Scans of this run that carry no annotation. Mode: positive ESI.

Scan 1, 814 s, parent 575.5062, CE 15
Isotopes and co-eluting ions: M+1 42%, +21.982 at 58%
strong (>30%): 575.502
medium (5-30%): 81.090 93.087 109.125 236.162 334.257 341.108 352.269 392.102 400.240

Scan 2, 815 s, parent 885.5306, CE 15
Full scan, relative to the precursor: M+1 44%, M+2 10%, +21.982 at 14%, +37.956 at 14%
strong (>30%): 285.240 341.262 341.323 625.521 625.533 626.521 885.530
medium (5-30%): 267.230 627.528 628.536

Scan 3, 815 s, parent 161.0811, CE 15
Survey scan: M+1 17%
strong (>30%): 90.067 118.063
medium (5-30%): 65.057 92.044 102.065 103.074 117.089 123.087 133.083 146.116

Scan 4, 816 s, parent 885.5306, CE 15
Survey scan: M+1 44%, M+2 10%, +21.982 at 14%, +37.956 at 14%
strong (>30%): 341.323 625.521 885.528
medium (5-30%): 341.258 342.268 626.513 626.527 627.521 627.536 629.483

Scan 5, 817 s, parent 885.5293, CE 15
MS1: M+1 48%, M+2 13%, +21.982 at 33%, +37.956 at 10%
strong (>30%): 341.323 625.519 626.521 885.534
medium (5-30%): 243.230 267.229 285.241 342.267 342.323 627.528

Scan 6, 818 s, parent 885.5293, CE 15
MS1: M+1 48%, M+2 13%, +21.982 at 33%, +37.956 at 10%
strong (>30%): 341.322 625.520 626.523 885.532
medium (5-30%): 243.231 285.237 341.266 342.266 342.323 627.532

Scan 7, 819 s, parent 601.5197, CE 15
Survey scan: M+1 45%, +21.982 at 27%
strong (>30%): 601.522
medium (5-30%): 79.074 105.088 119.105 217.108 318.269 341.322 342.324 352.269 471.889

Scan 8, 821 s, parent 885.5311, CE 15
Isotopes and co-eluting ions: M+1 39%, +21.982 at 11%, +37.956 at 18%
strong (>30%): 341.323 625.519 626.519 885.524
medium (5-30%): 267.231 285.241 341.262 341.313 342.326 627.531

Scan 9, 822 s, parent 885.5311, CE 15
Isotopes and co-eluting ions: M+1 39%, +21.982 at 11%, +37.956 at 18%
strong (>30%): 341.262 341.320 625.518 626.523 885.537
medium (5-30%): 227.222 243.232 285.239 342.323 627.531

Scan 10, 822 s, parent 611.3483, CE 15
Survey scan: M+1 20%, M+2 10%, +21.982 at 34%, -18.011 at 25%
strong (>30%): 261.146 513.378
medium (5-30%): 183.064 184.120 263.142 357.158 423.321 514.375 514.385 515.383

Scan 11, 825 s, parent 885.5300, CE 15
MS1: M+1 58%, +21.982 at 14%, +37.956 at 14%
strong (>30%): 341.322 625.517 626.517 885.530
medium (5-30%): 267.228 283.039 285.241 341.264 342.321 627.534

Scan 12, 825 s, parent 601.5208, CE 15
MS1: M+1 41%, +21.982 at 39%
strong (>30%): 601.520
medium (5-30%): 95.106 109.121 135.139 159.140 243.233 262.833 317.269 341.325 342.322

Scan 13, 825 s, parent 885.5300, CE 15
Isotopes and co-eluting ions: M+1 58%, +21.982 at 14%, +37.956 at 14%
strong (>30%): 341.320 625.518 626.522 885.530
medium (5-30%): 227.223 267.232 285.240 341.261 342.319 627.528

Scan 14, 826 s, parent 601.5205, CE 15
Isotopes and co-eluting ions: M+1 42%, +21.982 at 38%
strong (>30%): 601.520
medium (5-30%): 79.073 81.090 93.090 133.121 159.136 341.320 352.273 396.334 585.547

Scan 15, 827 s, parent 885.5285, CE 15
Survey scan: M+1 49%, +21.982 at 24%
strong (>30%): 341.324 625.517 626.520 885.530
medium (5-30%): 243.229 267.229 285.240 341.266 626.531 627.530

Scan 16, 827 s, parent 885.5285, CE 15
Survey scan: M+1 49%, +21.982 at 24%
strong (>30%): 341.321 625.518 626.526 885.529
medium (5-30%): 267.230 268.232 285.239 341.265 342.326 627.524

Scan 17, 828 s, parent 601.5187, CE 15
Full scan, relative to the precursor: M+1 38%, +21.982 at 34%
strong (>30%): 601.518
medium (5-30%): 93.089 95.105 111.136 191.874 341.107 341.321 380.059 556.555 568.656

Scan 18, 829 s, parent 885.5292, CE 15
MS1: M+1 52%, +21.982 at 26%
strong (>30%): 341.321 625.520 626.521 885.529
medium (5-30%): 211.170 285.240 341.262 626.531 627.522 627.538

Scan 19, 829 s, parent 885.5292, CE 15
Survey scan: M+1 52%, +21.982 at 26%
strong (>30%): 285.239 625.517 626.521 885.531
medium (5-30%): 267.229 286.242 341.262 341.318 341.325 627.527

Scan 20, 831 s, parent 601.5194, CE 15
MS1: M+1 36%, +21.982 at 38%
strong (>30%): 601.515
medium (5-30%): 95.105 105.089 149.156 240.262 247.262 341.321 342.325 352.263 395.325

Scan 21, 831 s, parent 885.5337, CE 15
strong (>30%): 341.321 625.518 625.529 626.516 627.535 885.524
medium (5-30%): 285.237 341.262 342.323 626.527

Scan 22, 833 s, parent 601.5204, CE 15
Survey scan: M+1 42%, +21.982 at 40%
strong (>30%): 601.522
medium (5-30%): 81.090 121.164 145.122 246.944 341.324 342.324 395.331 575.599
weak (<5%): 421.197

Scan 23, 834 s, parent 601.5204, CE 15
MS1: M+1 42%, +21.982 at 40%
strong (>30%): 601.520
medium (5-30%): 67.071 107.106 187.175 317.266 341.319
weak (<5%): 202.191 261.240 313.289 341.106

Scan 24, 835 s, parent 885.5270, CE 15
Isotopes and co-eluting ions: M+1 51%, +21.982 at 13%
strong (>30%): 267.230 285.238 341.263 341.320 625.517 626.522 885.530
medium (5-30%): 185.156 627.522 628.534

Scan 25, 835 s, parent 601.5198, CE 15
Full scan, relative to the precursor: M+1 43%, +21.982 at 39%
strong (>30%): 601.518
medium (5-30%): 96.970 107.105 121.120 314.296 317.263 320.284 341.321 395.328 586.435

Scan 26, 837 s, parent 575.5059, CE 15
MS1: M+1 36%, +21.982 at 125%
strong (>30%): 575.509
medium (5-30%): 81.089 91.074 149.154 252.288 265.279 334.259 352.272 363.143 456.343

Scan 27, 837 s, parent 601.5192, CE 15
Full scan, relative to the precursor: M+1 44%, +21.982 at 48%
strong (>30%): 601.517
medium (5-30%): 81.087 95.104 153.191 159.138 264.284 313.293 317.263 448.765 516.966

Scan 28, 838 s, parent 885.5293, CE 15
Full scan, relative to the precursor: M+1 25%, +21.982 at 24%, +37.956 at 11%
strong (>30%): 285.241 341.321 625.521 626.525 885.528
medium (5-30%): 243.230 267.233 341.268 627.537 885.542

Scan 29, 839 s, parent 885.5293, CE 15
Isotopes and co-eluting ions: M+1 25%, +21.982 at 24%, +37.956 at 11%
strong (>30%): 341.322 625.520 626.521 627.531 885.534
medium (5-30%): 267.228 285.241 341.265 342.330 395.331

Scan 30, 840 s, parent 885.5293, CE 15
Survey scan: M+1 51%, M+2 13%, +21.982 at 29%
strong (>30%): 341.322 342.326 625.522 626.519 885.530
medium (5-30%): 267.229 285.238 341.265 627.526 628.530

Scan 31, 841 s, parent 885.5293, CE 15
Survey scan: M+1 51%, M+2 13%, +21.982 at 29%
strong (>30%): 341.321 625.517 626.520 627.530 885.529
medium (5-30%): 267.229 285.239 341.264 342.267 628.532

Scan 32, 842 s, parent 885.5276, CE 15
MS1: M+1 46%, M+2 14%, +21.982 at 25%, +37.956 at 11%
strong (>30%): 285.239 341.265 341.324 342.327 625.520 626.518 885.524
medium (5-30%): 267.230 341.318 628.535

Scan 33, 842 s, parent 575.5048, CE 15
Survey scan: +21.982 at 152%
strong (>30%): 575.509
medium (5-30%): 79.073 81.088 93.088 246.192 247.263 341.108 366.943 501.420
weak (<5%): 320.239

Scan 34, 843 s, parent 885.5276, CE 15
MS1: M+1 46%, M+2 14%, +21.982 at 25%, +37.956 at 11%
strong (>30%): 341.322 625.516 626.521 885.534
medium (5-30%): 227.219 285.239 341.263 342.324 627.533 885.516

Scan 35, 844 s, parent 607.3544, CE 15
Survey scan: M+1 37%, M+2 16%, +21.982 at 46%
strong (>30%): 192.063 264.081 341.110
medium (5-30%): 98.019 114.059 166.109 243.136 265.084 323.097 607.351

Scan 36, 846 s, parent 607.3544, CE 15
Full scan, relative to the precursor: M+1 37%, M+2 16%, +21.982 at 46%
strong (>30%): 264.082 341.111
medium (5-30%): 98.020 192.063 222.072 243.135 323.101 342.116 513.387 607.357

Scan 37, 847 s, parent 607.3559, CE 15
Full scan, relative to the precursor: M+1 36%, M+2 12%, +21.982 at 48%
strong (>30%): 192.062 264.083 341.109
medium (5-30%): 114.057 265.084 323.103 342.112 343.110 513.380 607.361

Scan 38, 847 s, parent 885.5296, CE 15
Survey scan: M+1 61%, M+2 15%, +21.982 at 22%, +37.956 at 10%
strong (>30%): 341.322 625.518 626.523
medium (5-30%): 187.170 243.232 285.240 341.266 627.522 885.523 885.537

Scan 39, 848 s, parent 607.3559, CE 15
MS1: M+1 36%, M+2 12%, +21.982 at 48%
strong (>30%): 192.063 264.081 341.109
medium (5-30%): 113.082 114.060 222.075 243.140 342.114 513.378 607.353

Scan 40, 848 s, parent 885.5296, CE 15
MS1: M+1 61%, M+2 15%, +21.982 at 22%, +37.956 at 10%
strong (>30%): 625.519 626.523 885.533
medium (5-30%): 243.232 267.230 268.233 285.239 341.262 341.321 627.533

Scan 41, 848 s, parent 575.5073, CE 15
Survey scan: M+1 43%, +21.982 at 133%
strong (>30%): 575.509
medium (5-30%): 95.106 107.029 135.138 163.167 246.176 317.270 334.261 479.020 503.370

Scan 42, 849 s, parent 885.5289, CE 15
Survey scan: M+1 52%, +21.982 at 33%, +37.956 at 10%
strong (>30%): 341.320 625.519 626.522 885.529
medium (5-30%): 243.230 339.306 341.261 342.324 627.536 628.540

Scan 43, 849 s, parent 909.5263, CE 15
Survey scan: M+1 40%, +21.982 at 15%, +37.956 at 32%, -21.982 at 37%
strong (>30%): 283.037 909.526
medium (5-30%): 649.520 650.520 651.522 651.539
weak (<5%): 120.985 627.532 651.471 871.474

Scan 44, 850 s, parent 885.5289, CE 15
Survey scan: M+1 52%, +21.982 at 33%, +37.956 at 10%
strong (>30%): 341.322 625.519 885.536
medium (5-30%): 267.230 285.242 341.264 342.322 626.525 627.531 885.518

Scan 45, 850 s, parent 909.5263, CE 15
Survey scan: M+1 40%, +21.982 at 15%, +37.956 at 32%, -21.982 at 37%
strong (>30%): 283.037 909.525
medium (5-30%): 337.253 339.303 341.323 591.199 627.532 649.506 649.519 650.513

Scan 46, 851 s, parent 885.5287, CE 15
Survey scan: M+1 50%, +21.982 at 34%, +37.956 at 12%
strong (>30%): 341.263 341.321 625.517 626.524 627.533 885.530
medium (5-30%): 243.228 285.242 342.324 395.329

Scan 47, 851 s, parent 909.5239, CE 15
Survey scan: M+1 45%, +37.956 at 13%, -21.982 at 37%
strong (>30%): 283.037 909.526
medium (5-30%): 284.040 337.290 339.308 341.320 627.532 649.519 650.518
weak (<5%): 265.027

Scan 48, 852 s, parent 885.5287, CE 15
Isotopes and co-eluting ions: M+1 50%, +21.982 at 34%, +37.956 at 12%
strong (>30%): 341.321 625.518 626.523 885.524
medium (5-30%): 267.229 283.036 341.266 342.267 342.327 627.534

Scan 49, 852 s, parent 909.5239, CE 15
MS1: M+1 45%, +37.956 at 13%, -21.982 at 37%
strong (>30%): 283.038 649.515 909.525
medium (5-30%): 339.307 341.318 627.532 650.517
weak (<5%): 203.071 629.471 651.520

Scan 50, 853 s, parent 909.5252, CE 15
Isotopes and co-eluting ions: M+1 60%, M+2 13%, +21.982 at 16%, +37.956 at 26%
strong (>30%): 283.037 649.516 909.526
medium (5-30%): 265.030 284.041 339.306 341.320 443.265 627.534 628.537

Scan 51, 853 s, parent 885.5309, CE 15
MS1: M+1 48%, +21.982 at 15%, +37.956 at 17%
strong (>30%): 341.321 625.519 626.518 885.528
medium (5-30%): 243.231 283.036 285.241 341.261 395.334 627.534

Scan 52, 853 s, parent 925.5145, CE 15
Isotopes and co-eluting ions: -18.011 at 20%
strong (>30%): 283.038 907.507
medium (5-30%): 337.289 351.227 351.237 647.497 648.504 908.520 909.527 910.518

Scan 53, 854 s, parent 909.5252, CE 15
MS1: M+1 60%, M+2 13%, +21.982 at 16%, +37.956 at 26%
strong (>30%): 283.037 909.531
medium (5-30%): 284.039 337.207 341.324 443.269 627.527 649.511 650.514 650.534

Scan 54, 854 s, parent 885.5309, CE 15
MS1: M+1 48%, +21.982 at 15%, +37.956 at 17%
strong (>30%): 341.321 625.518 626.523 627.532 885.530
medium (5-30%): 267.230 285.243 341.264 342.322 577.529

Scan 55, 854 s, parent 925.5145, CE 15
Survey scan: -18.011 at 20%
strong (>30%): 283.037 907.513 908.519 925.509
medium (5-30%): 351.227 599.509 647.506 648.492 665.510 909.523

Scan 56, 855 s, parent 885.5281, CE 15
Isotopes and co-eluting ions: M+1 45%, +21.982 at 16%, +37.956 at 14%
strong (>30%): 341.322 625.519 626.522 885.535
medium (5-30%): 267.231 285.239 339.306 341.260 342.327 627.537

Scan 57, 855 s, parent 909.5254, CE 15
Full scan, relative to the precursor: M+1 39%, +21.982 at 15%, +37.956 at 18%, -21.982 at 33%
strong (>30%): 283.039 909.525
medium (5-30%): 145.123 284.038 339.303 627.534 649.514 650.515
weak (<5%): 341.322 595.524

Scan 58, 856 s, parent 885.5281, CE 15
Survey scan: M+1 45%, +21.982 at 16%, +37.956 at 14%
strong (>30%): 341.321 625.516 626.524
medium (5-30%): 267.229 283.037 285.242 341.262 627.531 885.519 885.536

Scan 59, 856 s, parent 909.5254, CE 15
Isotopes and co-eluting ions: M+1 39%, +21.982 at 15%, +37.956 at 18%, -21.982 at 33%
strong (>30%): 283.038 649.513 909.516 909.533
medium (5-30%): 284.041 339.307 341.324 627.530 650.510 650.532

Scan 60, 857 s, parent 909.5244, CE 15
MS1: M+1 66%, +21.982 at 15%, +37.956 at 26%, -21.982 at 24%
strong (>30%): 283.038 649.510 909.523
medium (5-30%): 284.041 337.288 339.303 341.322 627.527 649.522 650.512

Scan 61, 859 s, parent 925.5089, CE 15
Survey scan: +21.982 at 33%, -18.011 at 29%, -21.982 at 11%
strong (>30%): 283.039 599.501 648.503 907.510 908.511 925.501
medium (5-30%): 337.290 351.230 600.509 909.518

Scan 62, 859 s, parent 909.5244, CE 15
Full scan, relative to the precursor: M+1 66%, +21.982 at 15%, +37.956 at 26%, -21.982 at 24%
strong (>30%): 283.037 649.515 909.524
medium (5-30%): 284.040 337.286 339.307 341.319 627.531 629.546 650.516

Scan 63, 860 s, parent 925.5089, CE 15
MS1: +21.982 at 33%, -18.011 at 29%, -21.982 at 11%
strong (>30%): 283.039 647.490 907.511 909.521 925.508
medium (5-30%): 599.500 665.507 666.513 671.481 908.519

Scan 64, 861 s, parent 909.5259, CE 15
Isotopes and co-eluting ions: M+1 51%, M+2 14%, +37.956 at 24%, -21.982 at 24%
strong (>30%): 283.037 909.525
medium (5-30%): 239.203 339.305 341.322 627.532 627.555 649.512 650.524 651.533

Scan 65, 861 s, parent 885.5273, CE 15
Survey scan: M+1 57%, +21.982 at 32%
strong (>30%): 285.239 341.322 625.518 626.516 885.531
medium (5-30%): 243.230 283.036 341.264 342.325 627.527

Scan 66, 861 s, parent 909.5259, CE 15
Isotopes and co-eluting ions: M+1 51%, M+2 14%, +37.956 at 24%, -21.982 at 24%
strong (>30%): 283.037 909.527
medium (5-30%): 203.073 339.305 341.321 627.528 649.510 650.519
weak (<5%): 340.314 648.483

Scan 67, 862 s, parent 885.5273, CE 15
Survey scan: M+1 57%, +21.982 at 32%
strong (>30%): 267.229 341.322 625.518 626.524 627.529 885.535
medium (5-30%): 285.240 341.263 342.273 342.325

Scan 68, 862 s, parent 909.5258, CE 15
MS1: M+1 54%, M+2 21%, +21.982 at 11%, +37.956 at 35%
strong (>30%): 283.037 909.521
medium (5-30%): 337.256 483.092 627.537 629.477 649.512 649.529 650.519 651.533

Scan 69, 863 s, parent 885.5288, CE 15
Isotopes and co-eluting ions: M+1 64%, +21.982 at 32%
strong (>30%): 341.321 625.517 626.520 885.517
medium (5-30%): 201.189 211.174 267.229 285.235 341.262 627.531

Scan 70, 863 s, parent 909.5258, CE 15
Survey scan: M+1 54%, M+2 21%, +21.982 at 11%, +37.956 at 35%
strong (>30%): 283.037 909.512 909.532
medium (5-30%): 284.041 337.292 625.517 627.532 629.532 649.513 650.517

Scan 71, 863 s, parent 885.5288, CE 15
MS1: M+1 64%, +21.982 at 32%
strong (>30%): 341.322 625.513 625.526 626.522 885.528
medium (5-30%): 145.123 285.237 341.263 627.524 627.542

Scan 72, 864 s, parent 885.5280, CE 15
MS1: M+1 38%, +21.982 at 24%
strong (>30%): 341.263 341.321 625.519 885.533
medium (5-30%): 243.231 267.231 286.246 626.520 627.529 885.515

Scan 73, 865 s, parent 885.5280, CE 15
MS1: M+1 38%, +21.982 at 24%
strong (>30%): 285.241 341.319 625.517 885.527
medium (5-30%): 267.230 341.265 625.541 626.509 626.522 631.496

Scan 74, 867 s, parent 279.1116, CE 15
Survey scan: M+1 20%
strong (>30%): 201.067 279.114
medium (5-30%): 95.072 108.066 170.050 173.076 202.072 249.771 260.760 264.112

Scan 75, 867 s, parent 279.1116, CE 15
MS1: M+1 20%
strong (>30%): 129.092 201.066 202.069 279.116
medium (5-30%): 128.086 133.041 141.092 173.067 200.174 235.117

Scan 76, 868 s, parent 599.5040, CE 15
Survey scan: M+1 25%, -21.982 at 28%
strong (>30%): 599.506
medium (5-30%): 105.090 145.122 166.806 313.294 341.326 381.318 482.281 544.371 593.108

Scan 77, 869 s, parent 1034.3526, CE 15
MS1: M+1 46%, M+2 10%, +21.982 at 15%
strong (>30%): 527.395 528.397 1034.354
medium (5-30%): 136.083 159.080 261.148 425.332 428.048 529.399
weak (<5%): 426.333

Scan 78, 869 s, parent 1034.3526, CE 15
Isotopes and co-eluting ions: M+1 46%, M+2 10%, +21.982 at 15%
strong (>30%): 527.394 528.397 1034.353
medium (5-30%): 136.082 261.146 425.332 428.047
weak (<5%): 429.053 529.388 529.401

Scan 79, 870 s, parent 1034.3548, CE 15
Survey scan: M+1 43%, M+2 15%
strong (>30%): 527.394 1034.356
medium (5-30%): 136.083 425.332 428.049 528.397 529.399
weak (<5%): 330.079 429.048 625.367

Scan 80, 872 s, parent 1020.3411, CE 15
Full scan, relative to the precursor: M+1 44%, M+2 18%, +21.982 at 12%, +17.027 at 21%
strong (>30%): 513.378 514.384 1020.340
medium (5-30%): 136.084 411.312 428.048 514.374 515.378
weak (<5%): 412.315 592.061

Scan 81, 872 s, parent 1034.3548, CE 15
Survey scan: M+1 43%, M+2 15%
strong (>30%): 527.394 528.396 1034.354
medium (5-30%): 136.083 425.332 428.048 529.394
weak (<5%): 261.144 410.038 429.048

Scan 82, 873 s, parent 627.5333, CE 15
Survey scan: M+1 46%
strong (>30%): 341.321 437.328 627.538
medium (5-30%): 91.074 131.106 291.250 395.893 519.375 534.550 549.377

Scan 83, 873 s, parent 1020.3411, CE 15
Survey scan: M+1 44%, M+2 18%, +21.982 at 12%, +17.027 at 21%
strong (>30%): 428.047 513.380 514.380 1020.338
medium (5-30%): 136.084 410.042 411.315 515.380
weak (<5%): 159.080 261.146

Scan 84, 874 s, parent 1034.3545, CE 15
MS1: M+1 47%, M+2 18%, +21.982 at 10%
strong (>30%): 527.395 528.396 1034.355
medium (5-30%): 136.083 425.335 428.048
weak (<5%): 159.078 261.145 330.082 529.393

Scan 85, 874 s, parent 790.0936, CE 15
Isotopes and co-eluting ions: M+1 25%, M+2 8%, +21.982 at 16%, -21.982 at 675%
strong (>30%): 261.145 330.077 381.100 790.090
medium (5-30%): 184.118 262.152 314.984 334.049 363.089 450.028

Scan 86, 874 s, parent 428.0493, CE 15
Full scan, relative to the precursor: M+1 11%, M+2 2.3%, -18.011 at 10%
strong (>30%): 136.082
medium (5-30%): 119.056 177.016 274.896 307.326 341.818 349.277 387.248
weak (<5%): 119.069 136.035

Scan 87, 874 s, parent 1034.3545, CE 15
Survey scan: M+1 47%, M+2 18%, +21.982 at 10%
strong (>30%): 428.047 527.393 528.396 1034.354
medium (5-30%): 136.083 261.150 425.331 529.397
weak (<5%): 159.079 426.330

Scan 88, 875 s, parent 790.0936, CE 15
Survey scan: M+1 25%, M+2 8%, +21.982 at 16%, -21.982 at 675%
strong (>30%): 261.147 330.075 790.090
medium (5-30%): 262.150 314.981 334.047 363.091 381.100 450.030 790.105

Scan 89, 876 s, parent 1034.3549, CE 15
strong (>30%): 527.393 528.395 1034.354
medium (5-30%): 178.104 425.327 428.049 888.179 1011.038 1029.042 1031.844

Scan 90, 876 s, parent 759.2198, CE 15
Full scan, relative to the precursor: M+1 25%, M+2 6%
strong (>30%): 126.075 138.077 144.088 186.097 204.107 380.132
medium (5-30%): 168.086 579.936 728.271 759.212

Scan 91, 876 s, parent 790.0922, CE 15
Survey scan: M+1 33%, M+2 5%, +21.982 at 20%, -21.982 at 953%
strong (>30%): 261.145 790.095
medium (5-30%): 159.082 312.067 330.078 334.048 363.088 381.100 450.029 700.315

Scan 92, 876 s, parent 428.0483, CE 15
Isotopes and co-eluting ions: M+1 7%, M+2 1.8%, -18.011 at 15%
strong (>30%): 136.082
medium (5-30%): 298.255 329.172 418.881
weak (<5%): 119.057 137.086 143.104 158.954 159.137 340.117

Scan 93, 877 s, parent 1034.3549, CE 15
strong (>30%): 527.394 528.396 1034.358
medium (5-30%): 136.082 428.048 527.383 529.391 773.532 910.623 1032.215

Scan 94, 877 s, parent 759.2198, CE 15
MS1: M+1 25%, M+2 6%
strong (>30%): 126.075 138.076 144.087 168.087 186.097 204.108 380.135 759.215
medium (5-30%): 84.064 96.064

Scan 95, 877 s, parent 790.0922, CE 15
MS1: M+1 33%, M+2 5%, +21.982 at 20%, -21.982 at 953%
strong (>30%): 261.147 330.079 381.100 432.020 450.031 450.038 790.089
medium (5-30%): 205.047 686.579 785.651

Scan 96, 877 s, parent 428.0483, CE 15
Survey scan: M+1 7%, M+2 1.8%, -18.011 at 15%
strong (>30%): 136.084 137.085
medium (5-30%): 142.107 152.077 182.886 187.133 250.116 340.183 413.144 417.299

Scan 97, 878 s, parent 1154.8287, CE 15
strong (>30%): 1154.816
medium (5-30%): 182.133 773.705 892.093 1014.136 1132.828 1134.945 1135.005 1147.085 1153.243

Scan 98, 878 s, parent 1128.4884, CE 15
strong (>30%): 1087.163 1110.929 1112.492 1116.668 1119.344 1119.860 1120.219 1120.314 1126.407 1126.874

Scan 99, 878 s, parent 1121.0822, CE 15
strong (>30%): 400.200 975.702 995.736 995.826 1099.993 1100.411 1105.575 1112.252 1116.082 1116.618

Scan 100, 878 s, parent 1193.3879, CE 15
strong (>30%): 880.153 932.129 1147.531 1159.180 1175.456 1179.534 1183.669 1189.343 1191.548 1191.774

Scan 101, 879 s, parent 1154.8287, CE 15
strong (>30%): 861.031 1122.495 1123.686 1135.432 1138.593 1140.407 1145.885 1153.079 1153.114 1154.828

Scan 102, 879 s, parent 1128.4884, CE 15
strong (>30%): 835.586 983.058 1037.450 1104.523 1119.429 1120.920 1125.422 1126.914 1126.967 1128.488

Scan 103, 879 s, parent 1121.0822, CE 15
strong (>30%): 216.111 1000.506 1053.776 1098.443 1110.583 1115.407 1116.352 1116.765 1117.784 1118.720

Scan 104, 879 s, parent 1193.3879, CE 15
strong (>30%): 1043.020 1060.616 1109.913 1123.146 1127.786 1174.957 1175.294 1185.393 1189.927 1191.154

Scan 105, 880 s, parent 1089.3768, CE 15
strong (>30%): 882.831 996.183 1021.394 1023.540 1051.894 1059.575 1080.946 1084.537 1087.645 1087.700

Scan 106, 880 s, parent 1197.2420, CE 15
strong (>30%): 768.758 1130.350 1130.623 1170.454 1184.269 1191.344 1192.144 1193.128 1195.119 1195.278

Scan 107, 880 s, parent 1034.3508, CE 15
strong (>30%): 527.396 528.395
medium (5-30%): 428.048 938.044 1007.664 1029.855 1031.092 1032.143 1032.322 1034.347

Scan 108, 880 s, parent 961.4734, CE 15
strong (>30%): 136.097 733.799 758.136 829.964 839.057 871.671 904.656 942.048 954.694 956.199

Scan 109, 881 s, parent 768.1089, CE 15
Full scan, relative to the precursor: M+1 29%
strong (>30%): 261.146
medium (5-30%): 136.082 262.148 263.142 428.047 428.057 768.116
weak (<5%): 132.069 159.080 741.140

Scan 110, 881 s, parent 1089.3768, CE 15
strong (>30%): 806.069 931.366 945.957 998.290 1030.334 1036.829 1042.941 1073.407 1086.118 1087.040

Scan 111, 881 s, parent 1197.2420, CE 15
strong (>30%): 745.019 782.552 1017.155 1043.881 1102.539 1156.411 1184.352 1194.937 1194.977 1197.253

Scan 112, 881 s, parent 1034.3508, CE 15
strong (>30%): 527.393 528.399
medium (5-30%): 428.051 901.939 951.415 995.085 996.256 999.268 1016.749 1034.350

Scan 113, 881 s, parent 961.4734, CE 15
strong (>30%): 138.075 380.129 648.682 787.540 844.045 850.264 917.732 931.703 951.161 953.532

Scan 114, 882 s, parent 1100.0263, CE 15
strong (>30%): 890.159 909.470 932.446 945.330 1014.981 1073.359 1079.355 1087.516 1091.632 1097.169

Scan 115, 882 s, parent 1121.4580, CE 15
strong (>30%): 288.689 947.815 1025.556 1074.119 1097.648 1110.843 1117.726 1118.888 1119.279 1121.461

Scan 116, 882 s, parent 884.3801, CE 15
strong (>30%): 400.368 420.789 431.803 590.740 730.064 743.974 758.962 825.158 846.703 878.564

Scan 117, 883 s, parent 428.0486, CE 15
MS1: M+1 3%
strong (>30%): 136.083
medium (5-30%): 119.057 129.123 137.085 192.156 265.829 334.284 335.855 345.371 350.859

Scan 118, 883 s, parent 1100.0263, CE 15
strong (>30%): 1040.891 1045.518 1071.759 1077.420 1080.724 1093.285 1097.535 1097.784 1097.967 1098.288

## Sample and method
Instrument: Waters SYNAPT G2-S
